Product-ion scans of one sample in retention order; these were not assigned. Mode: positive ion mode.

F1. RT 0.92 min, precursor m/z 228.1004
83.0578 19
93.0434 11
95.0583 8
109.0634 9
110.0706 76
111.0531 4
111.0737 5
136.0514 100
137.0543 4
138.1030 10
154.0622 16
182.0564 7
182.0941 51
183.0968 6

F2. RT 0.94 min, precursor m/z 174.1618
85.9606 5
86.0947 5
88.0757 7
90.9007 53
92.8992 7
99.0878 6
101.0703 7
102.9687 7
103.1224 6
106.9925 5
113.0613 8
116.9722 6
129.0815 6
129.1022 100
131.9311 8
135.9433 6
136.0773 6
145.0536 7
146.9702 6
151.9664 7
159.9734 6
174.1613 7

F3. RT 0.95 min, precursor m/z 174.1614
77.0362 5
84.9576 13
86.0956 13
90.9056 8
116.9750 6
117.9353 7
121.9928 6
122.0164 5
129.1019 100
153.9977 4
156.9751 4
168.0148 5

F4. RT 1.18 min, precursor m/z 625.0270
393.9713 4
475.9978 5
477.9922 7
540.0055 17
558.0170 6
622.0293 100
623.0313 17

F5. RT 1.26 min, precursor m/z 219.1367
82.0618 5
84.0786 100
84.9595 9
85.0634 14
85.0852 14
91.0521 5
101.0806 4
105.0678 5
115.0067 5
127.0909 5
128.0704 15
129.0692 4
131.9042 4
136.0457 5
136.9317 5
140.0144 4
142.0734 4
146.0372 4
155.0825 6
156.1021 10
159.0698 6
192.9474 6

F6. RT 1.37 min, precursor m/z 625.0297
393.9727 5
477.9887 6
540.0062 17
558.0157 6
622.0284 100
623.0323 16

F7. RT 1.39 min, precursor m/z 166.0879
79.0508 6
84.9576 23
91.0527 7
93.0667 4
95.0482 5
103.0533 72
120.0807 100
121.0853 5

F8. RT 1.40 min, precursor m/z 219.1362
84.0786 100
85.0824 10
127.0848 5
128.0696 11
155.0830 14

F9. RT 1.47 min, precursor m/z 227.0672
81.0484 7
83.0592 24
88.9651 6
90.9509 7
93.0428 17
99.0316 6
101.9476 11
108.0569 9
109.0624 20
110.0698 60
110.0907 6
113.9652 7
118.0432 8
118.9422 6
131.9762 7
136.0511 100
136.9514 7
139.1084 6
154.0636 17
161.0526 6
182.0926 33
190.0557 6

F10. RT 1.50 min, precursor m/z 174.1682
84.0791 10
84.9584 39
86.0957 25
88.9492 6
90.9003 13
99.0028 6
112.9542 7
117.9335 6
119.9243 6
125.0063 8
129.1038 100
130.1038 13
133.9276 7
134.9457 11
145.0608 5
147.0421 7
149.9420 5
172.1055 7

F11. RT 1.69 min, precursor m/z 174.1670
84.9227 4
84.9568 38
86.0921 11
89.9373 4
90.8982 15
91.0521 7
96.9947 5
103.1234 7
106.9915 5
118.9273 6
127.9804 5
128.0472 6
129.1025 100
131.9263 6
138.0310 5
149.9411 11
151.9396 5
151.9726 5
156.0330 4

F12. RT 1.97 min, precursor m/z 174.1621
84.0398 6
84.9363 6
84.9581 38
85.0839 7
86.0944 20
90.9028 17
90.9444 8
92.8998 10
97.9642 11
116.9633 10
118.9221 7
118.9674 9
120.9906 6
126.9224 8
129.1008 100
131.1034 6
131.9303 10
138.9628 9
142.0060 7
144.9633 7
152.9597 6
156.9636 13

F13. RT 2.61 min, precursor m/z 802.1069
80.9440 16
115.0835 8
135.0017 7
174.0821 10
181.0853 100
182.0876 11
182.1104 13
185.1239 11
218.9225 7
255.1553 9
262.1396 7
269.0822 7
291.0939 9
296.2061 6
345.1695 7
376.0039 8
450.9149 7
470.2379 8
494.1570 10
576.6775 8
644.0129 54
646.0159 11

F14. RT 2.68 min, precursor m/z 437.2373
86.0905 8
110.0736 8
134.9226 8
191.0306 12
197.0488 8
200.8915 7
210.0084 11
215.0610 8
224.0352 8
233.1295 12
236.9333 8
239.9865 10
251.1466 10
268.9675 9
284.0959 8
286.0309 7
294.9024 8
350.0405 10
373.9715 8
393.9156 10
432.9123 8
437.2397 100

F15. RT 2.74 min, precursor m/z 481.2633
91.0520 7
120.0864 7
162.9997 7
171.0905 8
184.0973 7
237.0218 8
239.0693 6
249.9872 9
261.0222 8
265.9690 7
267.1232 7
280.0037 10
292.0842 7
295.0329 10
307.9940 7
322.0507 9
337.2960 12
341.9327 9
353.9878 9
368.0563 10
403.7805 9
481.2635 100

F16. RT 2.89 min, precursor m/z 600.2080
226.0409 30
232.0577 20
244.0518 39
245.0537 6
262.0620 97
263.0639 9
280.0736 22
295.1001 10
313.1094 26
387.1443 5
413.1236 67
414.1251 9
431.1354 100
432.1383 15

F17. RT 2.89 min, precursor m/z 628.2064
232.0582 100
233.0613 13
441.1234 25
442.1214 6

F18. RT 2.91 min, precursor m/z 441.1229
112.0728 5
120.0441 8
160.0330 6
190.0741 6
210.0735 14
211.9657 7
224.0922 6
228.1018 5
231.9848 8
232.0588 100
233.0602 28
237.0869 6
249.0791 6
250.0751 5
251.1232 5
253.1444 15
262.0671 5
276.9115 5
312.9131 6
341.0222 5
365.1989 6
403.9975 5

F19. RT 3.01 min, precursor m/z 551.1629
91.0098 6
136.0424 6
136.0792 7
145.9810 5
169.0980 6
208.9814 6
224.0299 7
225.0384 14
250.0316 7
252.0253 100
253.0297 11
254.0401 9
274.1140 6
278.1296 6
298.0704 72
298.1303 6
299.0682 33
300.0327 6
338.0591 6
376.1128 6
466.0814 6
481.0040 6

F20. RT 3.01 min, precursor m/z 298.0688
82.0537 9
83.0596 19
87.9759 10
93.0428 13
95.0599 20
109.0645 19
110.0701 42
111.0911 11
121.0403 9
121.0754 9
123.0907 15
136.0512 100
137.0364 9
137.0604 11
137.0943 14
138.1022 63
154.0629 18
164.0841 52
182.0947 75
210.1249 18
222.0696 14
254.1136 14

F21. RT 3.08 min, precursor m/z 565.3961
175.1149 9
185.0256 6
230.1157 6
237.9782 7
254.1270 8
274.8767 6
308.8682 6
311.0915 7
365.0089 6
376.4281 6
381.8948 6
386.9316 9
389.1895 6
402.8777 7
424.7079 7
501.8748 7
504.0062 6
517.2968 7
520.2332 10
546.3044 6
563.3705 8
565.3969 100

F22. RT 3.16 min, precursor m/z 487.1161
84.0806 5
87.9750 6
110.0546 4
144.1031 4
155.0107 6
192.0068 19
220.0044 75
221.0090 13
222.0016 10
246.0658 5
264.0749 13
266.0447 100
267.0501 10
267.1215 9
268.0460 9
284.0594 4

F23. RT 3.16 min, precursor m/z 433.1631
116.0699 5
126.0361 4
144.1025 13
212.0922 82
213.0938 8
244.0642 100
245.0671 16
247.0617 4
263.9998 5

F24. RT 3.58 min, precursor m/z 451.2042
174.0513 14
202.0462 49
248.0891 100
249.0936 9

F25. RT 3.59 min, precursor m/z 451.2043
174.0513 16
202.0474 53
248.0892 100
249.0920 13

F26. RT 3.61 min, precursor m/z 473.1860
84.0784 8
91.0130 5
154.0588 4
174.0508 14
202.0489 33
203.0520 5
248.0890 100
249.0902 12

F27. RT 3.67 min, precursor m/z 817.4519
115.0864 25
133.0975 5
311.0836 61
312.0852 10
313.0801 4
339.2693 5
453.3472 9
471.3596 13
472.3563 5
489.3714 20
490.3716 7
507.3792 100
508.3819 31
509.3861 9
530.3594 15
531.3610 7
552.3425 4

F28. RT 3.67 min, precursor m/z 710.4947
115.0863 27
339.2720 5
453.3486 9
471.3589 12
489.3694 18
490.3674 6
507.3803 100
508.3828 33
509.3853 6

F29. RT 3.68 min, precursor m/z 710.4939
115.0863 41
133.0967 7
339.2707 9
453.3474 11
454.3489 5
471.3596 13
472.3579 5
489.3696 23
490.3733 11
507.3803 100
508.3849 30
509.3869 6

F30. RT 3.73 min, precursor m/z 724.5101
84.0787 5
129.1026 11
147.1131 7
485.3736 10
486.3793 6
503.3840 25
504.3916 7
521.3954 100
522.3996 35
523.4031 5

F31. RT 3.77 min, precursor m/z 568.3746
179.0932 6
511.3568 8
512.3541 9
543.3640 8
545.3486 6
546.3342 4
549.4012 100
550.4049 33
551.4013 9
553.3723 19
554.3593 13
568.3732 6

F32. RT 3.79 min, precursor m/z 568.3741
179.0956 5
511.3557 18
512.3366 6
543.3528 15
545.3266 14
549.4029 100
550.4039 31
551.4045 13
553.3741 21
554.3607 14
555.3692 5
557.3321 4
562.3674 8
563.3344 8
568.3769 5

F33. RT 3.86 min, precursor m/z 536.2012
156.0775 8
181.0753 10
260.0919 13
299.1029 100
300.1068 19
533.3636 4

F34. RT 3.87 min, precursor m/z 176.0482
81.9988 7
86.0935 9
91.0519 12
115.0549 5
118.0541 6
119.0907 6
122.0252 5
129.1021 100
130.0672 14
130.1026 14
131.0152 5
132.0773 7
143.0745 8
147.1163 5

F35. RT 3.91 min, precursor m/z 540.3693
110.0704 35
147.1139 7
153.0675 8
170.0941 100
485.3758 12
498.3555 16
503.3881 16
504.3957 5
508.3553 10
521.3983 10
523.3193 12
526.3601 33
527.3676 4

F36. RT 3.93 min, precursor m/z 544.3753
110.0709 47
158.0932 6
170.0939 100
171.0978 10
175.1199 8
496.3514 5
498.3545 4
508.3496 4
526.3630 14
527.3672 8
544.3760 81

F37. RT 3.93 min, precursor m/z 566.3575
81.0669 2
111.0448 2
130.0622 3
135.9884 2
146.1024 2
168.8639 2
173.1270 2
199.0851 2
224.0724 2
231.1204 2
241.1438 3
256.1219 2
321.0186 2
337.1891 2
371.6749 2
380.2337 2
403.3112 2
485.3927 2
495.1522 3
549.3991 2
559.8301 3
566.3551 100

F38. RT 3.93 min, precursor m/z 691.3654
155.0173 14
182.0295 18
208.0441 11
229.1600 13
254.0490 43
271.0766 14
300.0545 17
302.0686 11
317.0832 62
318.0810 26
321.2558 26
339.2695 30
340.2713 14
566.2860 11
571.3832 11
592.3143 21
655.3406 100
656.3406 29
657.3403 20
673.3522 72
674.3512 30
691.3587 49

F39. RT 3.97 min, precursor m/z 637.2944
110.0220 4
123.1229 5
130.0522 4
141.9948 7
167.0982 4
179.1218 10
263.0148 14
292.2231 4
321.0847 4
338.1249 4
440.3102 4
441.3175 4
463.1004 4
484.3048 12
514.3407 4
516.2798 7
518.2888 9
549.3929 8
560.3699 4
593.3654 4
619.2818 7
637.2927 100

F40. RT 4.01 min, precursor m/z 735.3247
80.9496 4
152.0651 6
167.0862 5
201.0697 6
239.1776 5
254.0547 5
274.0127 11
288.0880 4
329.0866 4
434.9537 5
448.6792 4
478.2242 5
499.3568 4
506.2890 72
507.2852 9
550.4131 4
558.4380 5
593.3535 6
697.5980 5
699.3053 6
714.4810 6
735.3217 100

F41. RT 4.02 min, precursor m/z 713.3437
110.0214 5
250.0174 4
276.1050 2
286.0072 3
294.0607 2
303.1150 2
317.0890 3
339.0656 8
368.0146 2
484.3000 4
494.2377 2
543.3771 2
565.3544 2
609.3303 2
652.3304 2
655.3536 2
656.3416 2
668.3190 8
669.3229 2
673.3652 2
678.2437 2
713.3425 100

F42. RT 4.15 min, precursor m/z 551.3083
158.0940 6
175.1202 7
549.4017 100
551.3029 13

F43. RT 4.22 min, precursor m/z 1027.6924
129.0662 12
147.0777 12
339.2712 10
468.3128 4
471.3239 8
485.3398 67
486.3426 21
489.3324 8
503.3492 95
504.3527 28
507.3446 10
521.3596 100
522.3622 34
523.3661 5

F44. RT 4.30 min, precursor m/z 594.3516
159.0938 19
175.1218 11
188.0724 100
189.0769 10
201.0984 8
205.0987 46
215.1800 7
219.1103 30
260.8469 7
319.2423 6
337.2518 6
339.2678 7
488.2659 10
493.2301 7
518.3029 7
520.3165 7
524.3005 9
525.2894 8
541.3312 10
551.3455 8
560.3004 11
594.3450 24

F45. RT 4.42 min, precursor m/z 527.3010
156.0285 100
156.0796 9
175.1533 5
201.1654 5
321.2556 7
339.2694 5
440.3152 5
467.2631 4
472.3069 25
473.3123 11
484.2784 11
485.2794 6
502.2876 5
510.2527 8
512.2991 26
513.3021 6
524.2917 7
525.2964 6

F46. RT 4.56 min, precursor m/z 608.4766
84.0777 5
86.0959 6
90.9788 5
136.0773 5
228.1095 5
261.1896 4
339.8792 6
366.1949 5
372.1163 6
405.1110 4
409.1803 4
411.2184 5
479.2596 6
488.2631 6
494.2758 9
506.2785 10
510.3331 4
525.2455 5
538.3105 41
539.3273 8
582.2805 6
608.4783 100

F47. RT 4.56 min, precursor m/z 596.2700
146.0648 6
159.0925 4
175.1201 5
188.0719 36
205.1008 10
215.1074 5
337.2512 6
423.2584 6
469.2293 5
476.2763 8
488.2578 5
489.2743 5
494.2829 7
495.2265 5
538.2419 5
538.3098 100
539.3235 16
541.3278 5
549.2404 5
559.3508 5
594.3418 43
596.2698 10

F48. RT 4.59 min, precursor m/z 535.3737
143.0811 40
144.0668 42
149.1056 9
161.0944 15
162.0955 8
189.1377 9
201.1674 10
227.1840 16
291.2242 8
308.0935 8
339.2687 15
463.2409 10
476.2787 44
477.2799 25
483.2544 10
488.2651 9
494.2896 100
499.3677 8
506.2671 8
507.2899 13
509.2987 8
533.2841 18

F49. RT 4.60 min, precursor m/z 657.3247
75.0087 10
120.0791 14
123.1157 10
129.1024 22
146.0250 14
161.1310 15
162.0248 36
164.0428 17
207.1184 11
237.0368 15
283.0426 36
339.2732 40
340.2723 11
418.8159 10
476.2758 20
511.3565 20
538.3112 100
539.3122 22
552.1976 10
589.2959 15
600.2922 11
621.3095 11

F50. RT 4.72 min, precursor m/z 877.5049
198.0800 21
199.0842 5
215.1826 5
280.1145 4
339.2691 5
536.3387 100
537.3455 26
538.3441 12
539.3557 5
554.3480 15
555.3511 8
572.3566 11
594.3396 57
595.3434 24
596.3443 5

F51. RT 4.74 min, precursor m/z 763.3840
159.1183 5
198.0730 7
201.1658 6
208.0421 8
217.1637 6
225.1625 7
237.0262 9
321.2578 8
339.2702 25
343.0635 16
343.0979 37
344.1028 9
389.1034 100
390.1078 17
391.0943 7
392.1082 5
426.2957 8
616.3423 5
727.3591 19
728.3648 11
729.3625 9
746.3752 5

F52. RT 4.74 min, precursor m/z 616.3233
152.0719 9
198.0782 11
228.1043 5
229.2015 9
289.9550 8
291.9415 7
331.9455 6
334.9322 5
351.9623 8
393.9760 8
415.9684 7
455.9926 13
457.9856 6
475.9951 18
477.9980 16
508.3607 7
540.0016 28
558.0128 14
577.3778 7
595.3727 5
596.2994 5
616.3201 100

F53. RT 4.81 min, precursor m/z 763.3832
105.0715 4
175.1534 5
201.1673 6
208.0460 7
215.1858 7
237.0264 7
254.0502 11
321.2573 11
339.2726 36
340.2798 6
343.0641 14
343.1007 54
344.1000 11
389.1029 100
390.1066 10
391.1096 6
508.3015 7
592.3060 4
681.3490 6
727.3618 30
728.3755 10
745.3631 7

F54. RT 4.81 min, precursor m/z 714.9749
90.0513 5
163.1474 5
201.1598 4
250.1783 9
251.1266 6
251.1886 8
252.1598 8
339.2678 12
346.2451 5
428.3159 100
429.3207 24
430.3183 9
446.3456 8
447.3152 4
484.2745 10
486.3199 12
502.2893 6
508.2993 5
509.2999 8
520.2936 6

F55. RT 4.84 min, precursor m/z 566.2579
99.0806 8
100.9452 7
128.9561 9
130.0474 12
135.1168 8
147.0821 9
150.0383 7
152.0735 13
160.0371 7
187.0125 7
198.0733 16
258.9712 7
259.2023 8
263.1845 8
269.2305 8
288.1222 7
337.2584 13
408.2689 9
462.0396 8
486.3131 7
508.3045 100
509.3013 20

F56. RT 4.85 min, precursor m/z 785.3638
107.0819 3
234.9137 4
278.0572 3
293.0359 4
324.0527 5
348.0542 3
399.1454 3
411.0846 9
468.1124 4
484.3089 6
490.8581 3
508.2995 9
515.1218 3
594.3443 4
617.3822 3
667.3181 4
668.3483 3
673.6436 4
737.2767 3
767.3520 3
768.3308 3
785.3622 100

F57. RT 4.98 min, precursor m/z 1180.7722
601.3820 48
602.3810 100
603.3840 33
604.3862 6
624.3616 19
625.3668 7

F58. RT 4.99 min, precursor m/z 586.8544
107.0858 14
156.0837 25
165.0576 14
182.0869 74
184.0902 16
212.0946 16
228.1009 100
264.1202 16
339.2696 43
340.2716 16
344.1845 18
509.3204 15
520.3450 83
521.3491 24
527.3128 19
535.2861 16
553.2990 18
558.2844 14
566.3628 21
581.3285 62
582.3308 42
584.3719 65

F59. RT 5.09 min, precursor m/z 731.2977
110.9293 5
269.9840 4
313.0253 3
357.0254 6
481.3011 3
506.2927 32
507.2960 4
508.2909 3
512.3359 5
534.3137 8
540.2756 4
572.2360 8
596.2668 4
654.7396 3
667.2631 3
672.3392 3
685.2458 7
685.2872 5
686.2582 3
709.3295 3
712.3205 3
731.2946 100

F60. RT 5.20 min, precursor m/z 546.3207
116.0682 6
123.0392 2
144.0807 2
147.1230 2
159.0797 2
171.0900 2
172.0428 11
173.0321 2
174.0411 2
175.1207 3
176.0929 2
201.1625 2
215.1998 2
339.2741 4
452.8987 2
454.3358 18
455.3180 3
472.3455 2
498.3131 2
508.2523 2
528.3024 4
546.3204 100

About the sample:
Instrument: maXis
Material: synthetic conjugated bile acid mixture (bile acids CA, CDCA, DCA, HDCA, UDCA, muricholic acids with amino acids)
Method: maXis Q-ToF LC-MS/MS
Run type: standard
Dataset: Synthetic Conjugated Bile Acid Mixtures qtof
Repository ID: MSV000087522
